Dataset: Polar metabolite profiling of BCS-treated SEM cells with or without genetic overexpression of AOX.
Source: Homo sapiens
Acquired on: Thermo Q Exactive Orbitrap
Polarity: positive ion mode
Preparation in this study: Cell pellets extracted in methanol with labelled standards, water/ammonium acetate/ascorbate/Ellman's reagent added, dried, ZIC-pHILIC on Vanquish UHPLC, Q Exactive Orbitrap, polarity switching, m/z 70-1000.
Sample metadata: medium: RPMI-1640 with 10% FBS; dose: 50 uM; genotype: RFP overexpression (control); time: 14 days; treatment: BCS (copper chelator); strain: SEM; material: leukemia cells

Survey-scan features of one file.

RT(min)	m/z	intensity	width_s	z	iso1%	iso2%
5.93	296.096	5.6e4	19	-	-	-
5.93	247.042	5.5e4	13	-	-	-
5.93	762.588	5.5e4	24	-	-	-
5.93	156.029	5.3e4	15	-	-	-
5.93	276.195	5.2e4	16	-	-	-
5.93	267.195	4.9e4	37	-	-	-
5.93	207.123	4.9e4	9	-	-	-
5.93	152.016	4.7e4	12	-	-	-
5.93	213.148	4.6e4	18	-	-	-
5.96	836.905	2.5e5	33	1	38	31
5.96	162.076	2.3e5	22	-	-	-
5.96	229.198	1.2e5	61	-	-	-
5.96	113.071	7.7e4	36	-	-	-
5.96	168.089	6.6e4	13	-	-	-
5.96	115.075	6.4e4	91	-	-	-
5.96	137.096	6.3e4	35	-	-	-
5.96	230.138	5.3e4	28	-	-	-
5.96	722.503	4.9e4	7	-	-	-
5.96	410.163	4.9e4	13	-	-	-
5.96	292.072	4.0e4	19	-	-	-
5.96	147.080	3.7e4	25	-	-	-
5.98	247.166	3.1e5	148	-	-	-
5.98	119.083	1.2e5	10	-	-	-
5.98	259.092	1.2e5	19	-	-	-
5.98	186.095	9.9e4	90	-	-	-
5.98	166.071	9.1e4	41	-	-	-
5.98	138.091	8.5e4	37	-	-	-
5.98	180.145	6.6e4	12	-	-	-
5.98	696.944	5.5e4	15	-	-	-
5.98	293.174	5.3e4	78	-	-	-
5.98	529.076	5.2e4	7	-	-	-
5.98	180.102	5.1e4	30	-	-	-
5.98	152.128	5.0e4	28	-	-	-
5.98	230.174	4.8e4	13	-	-	-
5.98	128.107	4.7e4	103	-	-	-
5.98	240.152	4.7e4	13	-	-	-
6.01	192.050	3.8e5	22	-	-	-
6.01	296.130	2.7e5	84	1	26	-
6.01	91.107	1.8e5	18	-	-	-
6.01	172.116	1.7e5	76	-	-	-
6.01	224.076	1.4e5	31	-	-	-
6.01	187.180	1.3e5	78	-	-	-
6.01	210.060	1.2e5	25	-	-	-
6.01	203.055	1.2e5	30	-	-	-
6.01	295.210	8.0e4	154	-	-	-
6.01	132.095	6.5e4	31	-	-	-
6.01	383.215	5.8e4	58	-	-	-
6.01	681.475	5.8e4	22	-	-	-
6.01	196.060	5.7e4	22	-	-	-
6.01	186.148	5.3e4	79	-	-	-
6.01	685.195	5.2e4	25	-	-	-
6.01	126.091	5.1e4	12	-	-	-
6.01	198.112	5.0e4	12	-	-	-
6.01	101.071	4.6e4	24	-	-	-
6.03	118.082	2.0e5	19	-	-	-
6.03	74.086	9.8e4	15	-	-	-
6.03	219.056	8.8e4	53	-	-	-
6.03	212.164	8.5e4	49	-	-	-
6.03	537.165	6.9e4	64	-	-	-
6.03	151.111	6.6e4	184	-	-	-
6.03	171.101	6.1e4	82	-	-	-
6.03	421.320	5.8e4	13	-	-	-
6.03	83.085	5.4e4	31	-	-	-
6.03	336.325	5.3e4	24	-	-	-
6.03	208.169	5.2e4	67	-	-	-
6.03	199.133	4.8e4	16	-	-	-
6.03	174.112	4.7e4	74	-	-	-
6.06	232.100	8.6e4	25	-	-	-
6.06	213.123	7.5e4	148	-	-	-
6.06	268.172	6.6e4	9	-	-	-
6.06	150.112	6.6e4	12	-	-	-
6.06	173.128	5.9e4	16	-	-	-
6.06	760.210	5.6e4	12	-	-	-
6.06	221.138	5.6e4	109	-	-	-
6.06	235.080	4.3e4	9	-	-	-
6.06	146.081	4.2e4	12	-	-	-
6.08	176.139	4.0e5	18	-	-	-
6.08	134.117	2.4e5	27	-	-	-
6.08	131.081	2.1e5	28	-	-	-
6.08	90.066	1.7e5	9	-	-	-
6.08	370.231	1.4e5	18	-	-	-
6.08	320.076	1.3e5	27	-	-	-
6.08	460.202	1.1e5	65	-	-	-
6.08	304.149	1.1e5	18	-	-	-
6.08	311.166	1.0e5	12	-	-	-
6.08	363.170	9.7e4	30	-	-	-
6.08	327.076	9.7e4	31	-	-	-
6.08	203.081	8.9e4	49	-	-	-
6.08	377.249	8.5e4	15	-	-	-
6.08	293.195	8.3e4	178	-	-	-
6.08	261.155	8.0e4	15	-	-	-
6.08	294.081	7.3e4	22	-	-	-
6.08	323.143	7.3e4	7	-	-	-
6.08	123.040	6.2e4	28	-	-	-
6.08	96.044	6.1e4	107	-	-	-
6.08	235.169	6.0e4	82	-	-	-
6.08	156.138	5.9e4	27	-	-	-
6.08	86.093	5.7e4	7	-	-	-
6.08	272.185	5.7e4	67	-	-	-
6.08	631.046	5.4e4	54	-	-	-
